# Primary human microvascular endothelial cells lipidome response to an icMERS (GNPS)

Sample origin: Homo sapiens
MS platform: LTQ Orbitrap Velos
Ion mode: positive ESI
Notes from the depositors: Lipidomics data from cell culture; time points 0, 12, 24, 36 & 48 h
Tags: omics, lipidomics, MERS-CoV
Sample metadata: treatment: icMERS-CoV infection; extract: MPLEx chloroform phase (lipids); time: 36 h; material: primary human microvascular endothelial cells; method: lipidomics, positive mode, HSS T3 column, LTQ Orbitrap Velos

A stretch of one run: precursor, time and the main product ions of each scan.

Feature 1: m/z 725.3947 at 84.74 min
    340.044  14
    351.389  100
    364.400  15
    594.882  13
    608.766  28
    627.633  17
    666.650  34
    667.627  10
    707.691  68
    708.548  40

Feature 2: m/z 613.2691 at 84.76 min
    283.296  5
    340.088  18
    356.136  8
    357.258  9
    358.114  18
    510.619  5
    519.486  5
    555.571  6
    595.313  23
    596.311  100

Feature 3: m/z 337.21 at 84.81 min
    151.147  26
    245.212  35
    277.098  22
    279.262  30
    281.179  29
    292.150  22
    294.245  30
    319.319  100
    320.318  100
    328.738  32

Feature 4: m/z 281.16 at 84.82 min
    127.170  12
    149.023  68
    150.026  100
    151.027  94
    180.925  10
    264.241  13
    281.163  31

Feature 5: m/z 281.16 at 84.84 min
    149.094  6
    150.025  12
    151.056  11
    205.143  15
    206.106  37
    207.072  100
    263.202  13
    264.256  5

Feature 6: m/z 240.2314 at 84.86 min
    136.078  8
    141.156  26
    179.099  14
    180.208  79
    181.062  100
    182.036  95
    183.188  21
    194.174  60
    222.241  39
    223.201  63

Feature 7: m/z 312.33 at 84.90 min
    226.150  36
    227.011  48
    252.172  40
    253.193  58
    254.172  13
    267.289  19
    280.309  34
    284.349  43
    294.303  100
    295.182  84

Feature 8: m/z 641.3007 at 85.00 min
    267.237  63
    284.219  3
    340.047  31
    505.374  3
    511.011  6
    524.802  4
    581.551  6
    583.472  4
    622.799  7
    624.229  100

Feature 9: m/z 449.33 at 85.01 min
    141.098  100
    142.178  82
    150.163  10
    289.025  35
    290.159  83
    291.162  97
    308.324  37
    309.277  55
    392.972  16
    431.474  21

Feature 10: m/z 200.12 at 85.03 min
    59.066  43
    103.041  21
    130.143  25
    154.102  95
    158.913  35
    164.195  22
    166.110  12
    182.152  65
    183.200  100
    184.086  24

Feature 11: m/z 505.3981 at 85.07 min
    209.082  13
    219.072  14
    417.457  15
    420.775  16
    445.268  21
    447.273  13
    460.382  14
    487.351  79
    488.448  28
    496.979  100

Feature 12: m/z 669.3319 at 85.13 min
    295.262  93
    311.384  12
    340.131  32
    551.014  9
    552.688  20
    606.863  5
    650.730  11
    651.716  44
    652.366  100
    652.977  4

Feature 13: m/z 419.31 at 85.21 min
    149.023  18
    335.832  3
    359.835  3
    360.838  100

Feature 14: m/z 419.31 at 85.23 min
    127.116  63
    141.169  30
    149.141  16
    261.168  28
    275.093  100
    279.226  9
    289.213  21
    293.278  21
    401.304  16
    402.347  13

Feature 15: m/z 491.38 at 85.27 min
    167.141  19
    379.261  17
    431.515  25
    433.317  37
    434.445  15
    435.278  24
    464.502  23
    473.447  100
    474.434  73
    482.930  30

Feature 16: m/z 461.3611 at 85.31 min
    85.097  48
    99.102  46
    141.095  85
    149.120  13
    155.072  62
    289.255  100
    302.154  5
    303.179  90
    307.302  44
    321.273  34

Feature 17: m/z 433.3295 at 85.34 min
    127.167  65
    141.150  86
    149.069  24
    275.072  100
    289.105  85
    293.262  28
    307.322  30
    320.995  10
    415.355  7
    416.354  6

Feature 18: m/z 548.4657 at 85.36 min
    264.228  23
    265.299  17
    311.341  14
    312.922  15
    464.047  15
    475.022  13
    489.317  17
    490.579  45
    530.561  45
    531.397  100

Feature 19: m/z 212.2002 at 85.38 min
    58.073  61
    136.181  20
    148.088  18
    150.193  23
    152.066  100
    155.104  23
    168.142  24
    179.176  25
    194.236  47
    195.192  94

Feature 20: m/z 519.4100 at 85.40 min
    151.144  38
    414.700  25
    431.736  35
    435.145  35
    449.668  50
    459.175  43
    461.519  65
    474.984  33
    501.592  100
    502.611  28

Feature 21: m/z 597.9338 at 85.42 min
    484.821  23
    513.092  29
    536.084  35
    537.330  53
    538.258  47
    539.134  27
    540.700  24
    579.427  55
    580.523  55
    581.506  100

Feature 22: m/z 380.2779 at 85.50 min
    83.937  16
    276.342  19
    277.255  16
    295.218  25
    320.330  18
    324.358  19
    344.249  21
    351.662  17
    362.298  100
    363.320  62

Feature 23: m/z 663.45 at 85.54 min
    551.340  15
    607.379  100
    646.830  6

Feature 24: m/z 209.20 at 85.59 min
    148.994  100
    167.050  44
    190.084  2
    191.035  77

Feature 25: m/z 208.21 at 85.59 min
    100.111  100

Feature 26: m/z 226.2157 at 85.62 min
    126.153  21
    155.202  23
    164.187  20
    166.153  100
    180.213  77
    181.136  20
    185.047  27
    185.994  13
    208.243  95
    209.216  56

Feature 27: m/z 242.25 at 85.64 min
    101.134  38
    154.161  3
    181.104  4
    182.100  100
    183.109  31
    197.146  3
    200.029  21
    214.189  6
    224.156  16
    234.095  5

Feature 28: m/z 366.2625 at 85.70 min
    139.037  14
    181.202  14
    197.059  100
    321.297  20
    334.080  13
    335.680  12
    366.258  31

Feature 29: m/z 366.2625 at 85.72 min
    252.051  26
    292.242  27
    295.289  26
    306.328  36
    307.154  66
    309.092  100
    321.355  28
    331.377  37
    348.358  86
    349.373  54

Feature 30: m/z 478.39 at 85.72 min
    102.127  5
    167.993  7
    263.900  3
    304.903  22
    322.914  23
    360.838  30
    394.851  2
    418.856  6
    419.851  100

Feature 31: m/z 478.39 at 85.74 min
    167.988  15
    394.028  18
    419.138  48
    420.099  35
    433.527  16
    436.987  32
    443.283  13
    460.342  100
    461.360  76
    462.188  18

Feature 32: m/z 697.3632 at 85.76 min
    305.301  27
    311.358  18
    323.317  100
    339.911  27
    426.332  6
    580.679  10
    599.591  9
    678.737  13
    679.664  34
    680.414  52

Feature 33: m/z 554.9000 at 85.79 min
    297.353  3
    467.265  2
    469.517  5
    470.464  15
    495.379  4
    496.444  4
    497.457  3
    534.772  3
    536.749  25
    537.810  100

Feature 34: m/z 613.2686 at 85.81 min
    239.277  46
    340.060  35
    355.360  8
    357.056  12
    358.175  19
    528.120  10
    553.311  24
    594.529  14
    595.519  46
    596.302  100

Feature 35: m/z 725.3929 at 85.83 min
    333.215  25
    340.067  17
    351.338  100
    365.255  18
    608.870  99
    627.626  35
    666.562  49
    706.824  27
    707.734  40
    708.346  69

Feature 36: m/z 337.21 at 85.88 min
    194.114  12
    232.942  8
    249.289  10
    263.276  21
    277.162  15
    279.136  11
    281.240  8
    293.224  15
    319.311  100
    320.365  28

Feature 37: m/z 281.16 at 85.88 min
    149.023  90
    150.026  100
    151.028  91
    222.881  13
    226.197  14
    281.161  30

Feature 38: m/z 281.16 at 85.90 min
    149.099  10
    150.071  9
    151.125  13
    203.982  3
    205.066  23
    206.134  48
    207.112  100
    245.179  3
    263.308  14
    264.234  5

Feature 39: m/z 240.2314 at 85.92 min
    86.056  32
    113.107  21
    136.021  11
    140.168  34
    179.221  15
    180.198  46
    181.117  96
    182.134  100
    198.229  12
    223.190  62

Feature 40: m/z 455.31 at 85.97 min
    231.150  24
    329.190  51
    371.258  59
    395.171  100
    396.172  26
    397.148  39
    398.217  39
    437.321  57
    438.420  77
    446.750  28

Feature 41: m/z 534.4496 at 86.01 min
    288.909  17
    300.911  14
    317.396  10
    317.909  10
    338.270  8
    415.859  42
    416.866  10
    474.871  100
    475.873  22
    492.881  12

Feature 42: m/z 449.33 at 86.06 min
    85.063  40
    99.062  37
    141.122  97
    142.147  81
    143.123  26
    289.149  40
    290.169  88
    291.214  100
    308.323  24
    309.256  28

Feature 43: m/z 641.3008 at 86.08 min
    267.313  68
    283.346  5
    340.005  22
    378.257  3
    524.586  4
    581.076  4
    605.086  3
    622.582  12
    623.695  38
    624.332  100

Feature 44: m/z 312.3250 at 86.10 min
    162.095  15
    181.170  25
    182.849  19
    226.919  39
    252.106  41
    254.147  30
    257.310  26
    276.315  35
    294.301  100
    295.231  45

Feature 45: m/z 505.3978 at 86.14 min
    376.119  17
    393.356  21
    420.799  33
    436.342  15
    445.103  24
    447.254  52
    448.235  23
    461.066  29
    487.507  100
    497.054  78

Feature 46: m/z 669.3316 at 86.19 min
    277.292  13
    283.308  5
    295.338  87
    311.307  8
    339.986  28
    436.136  5
    552.688  13
    650.578  9
    651.681  28
    652.371  100

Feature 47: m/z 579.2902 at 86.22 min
    301.173  100
    562.702  13

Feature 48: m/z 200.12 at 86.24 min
    71.047  16
    127.982  34
    140.152  71
    154.074  19
    155.998  20
    157.988  55
    158.958  19
    160.053  8
    182.143  79
    183.131  100

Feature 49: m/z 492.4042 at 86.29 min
    270.258  48
    408.288  16
    432.395  20
    433.479  14
    434.269  29
    436.109  17
    447.326  100
    474.429  70
    475.520  40
    484.047  29

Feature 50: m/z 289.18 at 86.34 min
    106.128  89
    175.180  23
    227.255  30
    229.143  100
    230.040  40
    231.101  47
    247.204  35
    253.068  36
    271.335  61
    272.254  26

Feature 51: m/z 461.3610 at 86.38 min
    99.104  50
    113.143  8
    141.108  95
    149.004  15
    155.133  62
    167.071  6
    289.045  100
    303.119  87
    307.280  45
    321.288  31

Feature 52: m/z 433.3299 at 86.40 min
    127.130  72
    141.108  72
    149.039  23
    275.086  100
    288.105  6
    289.101  92
    293.186  32
    307.191  30
    415.502  6
    416.281  6

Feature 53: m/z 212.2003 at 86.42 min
    58.071  50
    72.083  100
    100.137  14
    123.138  14
    126.170  27
    136.162  20
    141.167  29
    152.138  49
    155.183  20
    195.232  41

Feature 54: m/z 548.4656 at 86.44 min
    178.934  15
    213.133  13
    264.132  19
    369.259  13
    417.745  15
    488.445  34
    490.344  22
    530.536  53
    531.488  100
    532.299  13

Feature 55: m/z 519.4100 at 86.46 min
    407.229  36
    458.457  26
    459.278  38
    461.344  67
    463.654  30
    473.506  28
    487.361  24
    501.459  100
    502.312  64
    510.962  52

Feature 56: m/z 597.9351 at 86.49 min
    239.954  21
    311.181  29
    469.314  35
    513.281  41
    537.659  70
    538.350  23
    540.399  29
    579.508  69
    580.461  100
    581.425  59

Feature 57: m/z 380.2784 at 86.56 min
    143.160  22
    240.252  21
    268.088  44
    279.199  24
    293.271  23
    294.955  18
    322.315  21
    346.356  17
    362.384  100
    363.273  87

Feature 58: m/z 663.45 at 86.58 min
    439.202  19
    495.264  100
    551.327  52
    607.389  11

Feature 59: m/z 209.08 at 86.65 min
    148.984  100
    167.109  56
    182.183  11
    191.023  81

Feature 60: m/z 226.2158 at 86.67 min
    57.991  34
    166.161  56
    168.192  9
    180.175  98
    181.076  9
    185.104  31
    186.093  8
    196.121  9
    208.172  100
    210.166  9

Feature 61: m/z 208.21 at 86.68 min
    207.193  1
    208.136  1
    208.169  24
    208.205  100

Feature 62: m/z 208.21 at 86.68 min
    139.075  41
    149.087  33
    167.205  35
    180.205  71
    182.167  100
    191.208  48

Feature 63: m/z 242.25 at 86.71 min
    142.142  10
    181.989  73
    182.950  23
    184.170  100
    196.243  46
    197.044  6
    200.022  17
    214.218  10
    224.092  24
    225.125  22

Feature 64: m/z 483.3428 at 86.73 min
    329.155  83
    343.304  42
    399.277  17
    423.457  18
    425.280  33
    437.261  12
    441.325  12
    448.451  13
    465.337  60
    466.503  100

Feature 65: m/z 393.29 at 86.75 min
    113.091  22
    114.125  31
    149.061  38
    150.052  58
    150.982  34
    263.110  26
    280.216  37
    281.177  95
    375.411  55
    376.288  100

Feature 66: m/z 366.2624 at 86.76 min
    95.989  12
    99.935  15
    99.973  12
    106.108  13
    115.049  18
    139.003  17
    197.059  100
    252.199  17
    279.158  16
    340.347  15

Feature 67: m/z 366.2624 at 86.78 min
    139.157  23
    178.141  18
    212.271  18
    225.172  18
    267.156  19
    306.283  58
    309.171  97
    331.368  23
    348.155  100
    349.205  65

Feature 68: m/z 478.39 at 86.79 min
    102.127  4
    167.993  7
    263.902  4
    304.903  23
    322.913  25
    360.838  30
    418.855  6
    419.851  100

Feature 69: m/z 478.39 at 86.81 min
    293.366  12
    394.074  19
    417.496  10
    419.110  34
    420.127  33
    433.429  13
    434.334  15
    436.815  14
    460.313  100
    461.407  41

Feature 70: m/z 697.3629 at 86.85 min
    305.362  11
    311.288  30
    323.382  100
    340.099  22
    580.736  11
    612.344  8
    637.822  9
    678.731  26
    679.763  35
    680.435  76

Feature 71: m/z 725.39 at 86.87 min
    340.015  29
    351.425  100
    608.718  85
    627.625  31
    666.522  48
    667.574  28
    706.795  20
    707.569  43
    708.498  70
    717.322  21

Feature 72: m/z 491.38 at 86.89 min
    267.240  18
    350.395  17
    379.340  25
    431.661  24
    432.967  31
    435.262  31
    455.295  19
    473.477  100
    474.405  75
    482.938  32

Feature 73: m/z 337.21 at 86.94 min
    98.042  10
    179.077  23
    258.974  9
    264.273  9
    275.188  14
    277.254  37
    291.241  11
    301.243  9
    302.197  10
    319.286  100

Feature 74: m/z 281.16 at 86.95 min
    103.124  11
    104.992  15
    130.100  13
    149.023  81
    150.026  92
    151.028  100
    235.237  11
    264.240  22
    281.164  19

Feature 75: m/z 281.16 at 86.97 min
    149.040  10
    150.037  9
    151.105  13
    205.211  20
    206.083  44
    207.060  100
    245.171  2
    264.305  3

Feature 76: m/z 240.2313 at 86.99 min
    100.121  95
    110.026  9
    180.209  56
    181.169  100
    182.012  93
    204.175  21
    207.257  14
    208.236  21
    222.179  71
    223.207  18

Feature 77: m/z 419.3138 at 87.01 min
    149.023  12
    359.829  3
    360.838  100

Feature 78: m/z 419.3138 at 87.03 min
    127.094  60
    141.103  18
    148.967  25
    261.226  21
    275.166  100
    279.271  11
    289.194  21
    293.231  41
    401.476  20
    402.249  11

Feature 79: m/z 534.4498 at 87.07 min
    206.936  8
    288.908  29
    296.330  10
    297.056  8
    300.909  13
    317.910  8
    347.922  16
    415.860  42
    474.870  100
    475.871  27

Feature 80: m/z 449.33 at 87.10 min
    85.110  34
    141.147  94
    142.180  68
    289.070  33
    290.204  89
    291.200  100
    307.269  10
    308.269  28
    309.317  35
    431.459  13

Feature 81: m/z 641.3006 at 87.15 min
    267.238  48
    270.260  3
    340.058  10
    454.488  4
    469.251  3
    524.689  3
    581.478  3
    624.089  100
    625.132  5
    632.555  4

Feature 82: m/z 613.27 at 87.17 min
    239.267  24
    264.287  15
    356.159  9
    357.111  12
    358.042  11
    555.468  7
    572.130  7
    594.465  13
    595.579  33
    596.295  100

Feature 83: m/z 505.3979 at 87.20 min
    241.103  30
    369.221  43
    418.264  25
    446.164  23
    447.243  76
    462.805  29
    487.556  76
    488.332  37
    496.816  100
    497.429  80

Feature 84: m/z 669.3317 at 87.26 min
    277.269  17
    295.335  84
    311.335  9
    312.358  6
    340.015  36
    436.026  6
    550.819  8
    552.607  18
    650.893  22
    652.197  100

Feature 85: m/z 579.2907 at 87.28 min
    301.144  100
    561.732  2
    562.698  14

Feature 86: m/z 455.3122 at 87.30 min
    283.267  22
    300.711  24
    315.204  46
    329.343  66
    371.322  100
    395.193  45
    397.240  32
    437.401  87
    438.273  50
    438.944  22

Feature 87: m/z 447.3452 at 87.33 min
    99.131  20
    141.138  83
    149.032  9
    289.122  100
    307.186  32

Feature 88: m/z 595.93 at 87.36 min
    510.672  4
    521.467  2
    534.503  2
    535.882  100
    538.478  3
    577.932  4
    578.645  6
    579.484  2
    586.893  2

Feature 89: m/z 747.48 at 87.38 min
    184.076  3
    301.226  17
    469.367  100
    606.608  3
    649.674  2
    729.652  2
    730.763  2

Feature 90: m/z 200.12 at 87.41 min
    112.060  16
    114.044  22
    140.028  31
    141.178  16
    142.090  24
    154.164  35
    158.171  24
    159.041  17
    182.182  74
    183.167  100

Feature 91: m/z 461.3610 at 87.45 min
    83.096  11
    113.103  5
    141.075  76
    149.088  15
    155.147  66
    289.073  100
    303.113  84
    307.146  41
    321.211  29
    443.207  4

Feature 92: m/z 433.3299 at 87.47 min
    99.127  14
    127.079  71
    141.092  76
    149.028  27
    275.070  100
    289.061  90
    293.114  28
    307.173  32
    320.848  6
    322.939  6

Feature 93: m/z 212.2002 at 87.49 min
    58.029  53
    136.138  19
    150.130  20
    152.116  100
    154.198  16
    166.131  35
    171.129  17
    176.125  14
    194.162  48
    195.120  56

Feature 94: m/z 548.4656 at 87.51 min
    270.263  31
    312.991  16
    377.835  17
    475.376  18
    488.392  29
    490.391  29
    512.498  24
    530.508  42
    531.534  100
    541.149  19

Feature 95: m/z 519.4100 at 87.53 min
    293.142  13
    327.173  14
    458.231  17
    459.243  26
    460.316  14
    461.748  11
    476.331  13
    501.481  100
    502.593  10
    503.195  25

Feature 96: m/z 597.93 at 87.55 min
    353.361  29
    513.028  31
    536.727  26
    538.002  65
    541.528  24
    553.766  29
    579.458  43
    580.684  100
    581.550  64
    589.123  44

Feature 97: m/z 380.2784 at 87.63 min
    107.969  65
    137.140  35
    283.256  30
    294.989  34
    320.115  32
    321.280  29
    338.213  37
    346.332  37
    363.338  100
    371.257  42

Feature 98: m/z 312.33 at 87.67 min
    108.008  14
    227.130  36
    238.131  19
    251.105  21
    252.032  27
    253.180  34
    284.328  32
    285.097  23
    294.310  83
    295.300  100

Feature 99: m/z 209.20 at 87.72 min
    139.180  9
    149.013  100
    167.041  52
    191.012  78
    206.216  2

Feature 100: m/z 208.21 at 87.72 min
    208.137  1
    208.169  21
    208.206  100
    208.237  1

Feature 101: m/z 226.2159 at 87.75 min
    72.011  41
    86.115  93
    164.114  42
    166.158  97
    167.190  43
    168.123  35
    169.193  61
    180.163  100
    193.231  36
    209.230  59

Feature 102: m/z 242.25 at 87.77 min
    142.085  4
    143.098  53
    167.217  3
    179.158  4
    182.042  62
    183.193  24
    184.166  100
    198.179  3
    214.143  4
    225.069  12

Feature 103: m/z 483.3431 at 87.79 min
    227.157  10
    329.246  41
    343.026  20
    423.274  26
    424.138  11
    425.216  11
    448.445  9
    465.292  52
    466.526  100
    475.443  11

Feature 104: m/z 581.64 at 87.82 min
    302.051  10
    303.251  10
    313.366  17
    324.401  22
    325.370  11
    352.409  11
    525.189  26
    562.693  76
    563.662  100
    564.678  33

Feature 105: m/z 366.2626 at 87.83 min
    94.983  17
    108.948  15
    115.880  15
    197.059  100
    321.294  27
    366.264  48

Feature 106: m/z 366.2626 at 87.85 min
    197.184  20
    279.074  20
    305.340  20
    307.207  28
    308.984  41
    321.388  38
    324.144  30
    331.340  40
    348.261  93
    349.337  100

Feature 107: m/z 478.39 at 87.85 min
    102.127  3
    167.993  6
    263.901  4
    304.903  21
    322.914  25
    360.838  30
    418.855  4
    419.851  100

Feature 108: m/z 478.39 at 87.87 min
    103.028  10
    168.149  16
    393.820  10
    418.421  12
    419.214  26
    420.067  23
    437.057  30
    460.400  100
    461.313  54
    462.991  10

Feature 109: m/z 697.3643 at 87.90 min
    305.302  17
    311.353  13
    323.321  75
    340.111  15
    551.714  5
    580.813  8
    638.696  11
    662.644  5
    678.910  16
    680.351  100

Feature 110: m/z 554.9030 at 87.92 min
    270.283  3
    434.312  2
    469.379  7
    470.443  12
    495.444  4
    497.301  5
    512.423  2
    536.618  18
    537.856  100

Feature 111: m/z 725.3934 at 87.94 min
    333.390  30
    340.008  20
    351.332  100
    608.720  62
    627.615  30
    666.626  41
    667.607  18
    706.970  17
    707.997  49
    708.636  54

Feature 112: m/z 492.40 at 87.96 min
    218.106  13
    270.204  18
    357.092  13
    404.361  12
    432.210  18
    433.080  18
    436.288  29
    447.375  100
    474.427  63
    484.075  19

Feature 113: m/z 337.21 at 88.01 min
    116.095  16
    178.952  45
    249.107  23
    252.904  19
    281.128  14
    295.192  17
    296.144  16
    309.315  41
    319.300  100
    320.309  30

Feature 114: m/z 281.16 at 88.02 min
    96.029  12
    149.023  72
    150.026  100
    151.028  97
    170.905  13
    192.983  13
    194.978  13
    264.240  20
    281.160  23

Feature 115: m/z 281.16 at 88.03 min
    149.091  11
    150.068  10
    151.035  11
    205.007  21
    206.068  47
    207.144  100
    221.123  2
    245.039  4
    263.291  12
    264.254  3

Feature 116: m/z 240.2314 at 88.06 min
    143.130  13
    166.181  11
    180.204  78
    181.099  100
    182.039  88
    194.240  38
    198.190  12
    200.010  11
    222.153  39
    224.750  7

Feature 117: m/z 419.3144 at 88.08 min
    113.140  21
    127.047  72
    141.181  28
    149.082  35
    261.171  31
    275.155  100
    289.224  29
    293.211  32
    361.044  24
    401.373  27

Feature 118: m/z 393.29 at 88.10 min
    149.045  51
    150.092  45
    151.122  36
    262.190  23
    279.292  21
    280.182  53
    281.259  93
    335.144  21
    375.318  41
    376.273  100
